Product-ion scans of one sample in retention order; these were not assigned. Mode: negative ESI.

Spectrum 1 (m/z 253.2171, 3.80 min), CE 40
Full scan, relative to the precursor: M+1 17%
mz,intensity
100.9376,1
253.2171,100

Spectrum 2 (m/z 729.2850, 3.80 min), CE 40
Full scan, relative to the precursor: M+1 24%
mz,intensity
61.0826,9
61.9871,100
68.8963,10
71.9337,11
299.7901,11
301.7816,13

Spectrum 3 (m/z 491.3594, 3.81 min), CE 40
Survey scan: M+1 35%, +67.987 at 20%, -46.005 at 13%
mz,intensity
66.0827,25
257.2593,22
301.7947,100
363.1299,26

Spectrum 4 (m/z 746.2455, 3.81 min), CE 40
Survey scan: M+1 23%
mz,intensity
60.9616,12
61.9873,16
68.9321,11
179.1380,12
192.2207,11
301.7807,40
311.2965,100
636.2792,89
641.8452,11

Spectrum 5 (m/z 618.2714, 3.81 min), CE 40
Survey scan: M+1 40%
mz,intensity
57.9909,21
67.4973,27
68.9945,100
73.1825,23
112.9843,81
350.5680,25

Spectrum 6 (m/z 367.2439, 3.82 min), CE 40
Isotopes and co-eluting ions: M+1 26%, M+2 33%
mz,intensity
74.9388,49
76.0343,50
262.1418,37
301.7926,100

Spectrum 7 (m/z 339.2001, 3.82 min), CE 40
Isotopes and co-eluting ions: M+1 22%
mz,intensity
102.0305,6
115.1103,8
165.9136,7
183.0122,39
226.2391,8
288.1581,7
301.7892,9
331.7863,8
339.1996,100

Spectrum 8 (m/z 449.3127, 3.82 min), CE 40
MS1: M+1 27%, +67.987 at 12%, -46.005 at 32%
mz,intensity
51.0350,51
134.9469,44
299.8497,55
301.7948,100

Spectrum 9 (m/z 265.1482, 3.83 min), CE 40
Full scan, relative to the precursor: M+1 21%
mz,intensity
86.9573,5
96.9588,100
99.0889,5
250.2535,6
265.1476,80

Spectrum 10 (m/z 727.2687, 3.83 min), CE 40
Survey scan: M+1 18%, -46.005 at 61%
mz,intensity
56.9028,17
61.9872,100
74.9977,17
78.9584,19
172.9198,18
262.2467,19
301.7786,29
459.5103,19
566.5363,20

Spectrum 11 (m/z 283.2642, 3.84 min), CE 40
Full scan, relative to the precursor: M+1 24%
mz,intensity
283.1701,1
283.2639,100
283.3369,1

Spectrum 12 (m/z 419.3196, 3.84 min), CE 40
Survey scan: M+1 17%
mz,intensity
54.7382,38
59.0125,100
97.4842,42
104.4834,44
333.3821,50

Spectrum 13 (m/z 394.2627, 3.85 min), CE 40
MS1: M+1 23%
mz,intensity
54.3650,14
61.9869,100
66.2070,13
68.2654,13
70.6446,12
76.7471,13
80.6119,17
103.5472,13
165.5157,15
203.8663,13
245.6731,15
301.8069,51
344.5550,15

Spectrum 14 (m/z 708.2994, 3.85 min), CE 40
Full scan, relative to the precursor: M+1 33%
mz,intensity
193.9076,21
301.8011,40
307.3006,88
351.2914,100
369.3025,49
516.3035,23
708.2979,33

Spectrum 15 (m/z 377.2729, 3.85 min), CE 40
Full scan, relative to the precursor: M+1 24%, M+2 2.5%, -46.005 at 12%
mz,intensity
60.8986,59
205.0837,44
215.8837,53
251.1470,44
301.8021,100

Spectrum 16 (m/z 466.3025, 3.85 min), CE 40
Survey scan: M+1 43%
mz,intensity
61.9870,100
76.4656,43
97.4033,46
138.2160,46
220.9071,51
228.4306,51
368.5079,62
447.5635,50

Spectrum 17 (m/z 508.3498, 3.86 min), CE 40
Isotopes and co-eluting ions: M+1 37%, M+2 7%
mz,intensity
59.0128,16
59.0186,10
61.9870,100
174.9470,15
301.8069,26
431.0802,15
484.3463,12

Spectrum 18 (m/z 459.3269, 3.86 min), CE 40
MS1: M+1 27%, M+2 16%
mz,intensity
51.0358,11
53.4636,11
67.5686,10
106.2138,9
112.6476,10
290.4873,10
459.3263,100

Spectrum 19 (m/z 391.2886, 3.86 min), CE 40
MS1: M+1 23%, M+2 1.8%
mz,intensity
59.0126,100

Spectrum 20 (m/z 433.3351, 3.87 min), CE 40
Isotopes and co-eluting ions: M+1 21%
mz,intensity
59.0125,100
69.0366,20
301.7813,36
305.0228,24

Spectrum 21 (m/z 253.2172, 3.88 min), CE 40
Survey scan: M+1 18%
mz,intensity
72.9585,2
253.2169,100

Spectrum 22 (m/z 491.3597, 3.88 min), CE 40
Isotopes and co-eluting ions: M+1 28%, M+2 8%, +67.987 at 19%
mz,intensity
71.7739,84
77.5131,90
154.3893,100
230.4861,93
367.3563,100

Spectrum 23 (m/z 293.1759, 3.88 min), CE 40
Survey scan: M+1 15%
mz,intensity
71.0128,9
73.9903,6
96.9588,30
136.0886,17
146.9286,7
192.1148,24
193.1590,55
220.1466,50
221.1541,100
236.1051,72
249.1853,15
274.8803,12
293.1772,78

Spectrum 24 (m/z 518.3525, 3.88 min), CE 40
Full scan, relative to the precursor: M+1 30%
mz,intensity
121.9542,67
169.8356,19
235.2068,17
367.3585,69
518.3521,100

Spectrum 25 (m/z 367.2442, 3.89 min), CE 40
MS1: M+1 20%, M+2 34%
mz,intensity
55.8938,41
69.0101,46
202.9871,100
301.8021,73

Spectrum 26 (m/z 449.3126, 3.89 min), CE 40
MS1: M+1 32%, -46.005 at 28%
mz,intensity
55.0739,86
64.9045,87
87.8698,88
288.0996,90
288.8672,100
308.8694,88
346.1368,99

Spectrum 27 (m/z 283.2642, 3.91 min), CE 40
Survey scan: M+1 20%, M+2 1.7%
mz,intensity
283.2641,100
283.3401,1

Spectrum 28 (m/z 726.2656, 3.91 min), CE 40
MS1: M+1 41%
mz,intensity
68.9947,15
72.9178,10
103.9226,11
112.9842,15
118.9913,100
162.9817,38
526.5336,12
684.1638,14

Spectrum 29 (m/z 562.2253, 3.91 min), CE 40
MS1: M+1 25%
mz,intensity
58.0473,12
105.9958,22
254.0872,14
255.2336,100
301.7859,20
517.8180,14

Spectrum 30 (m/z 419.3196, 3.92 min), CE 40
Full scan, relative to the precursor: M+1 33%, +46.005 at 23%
mz,intensity
59.0125,100
172.0518,28
245.1235,36
391.9494,31

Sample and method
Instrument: Thermo Q Exactive HF hybrid Orbitrap
Run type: blank
Project: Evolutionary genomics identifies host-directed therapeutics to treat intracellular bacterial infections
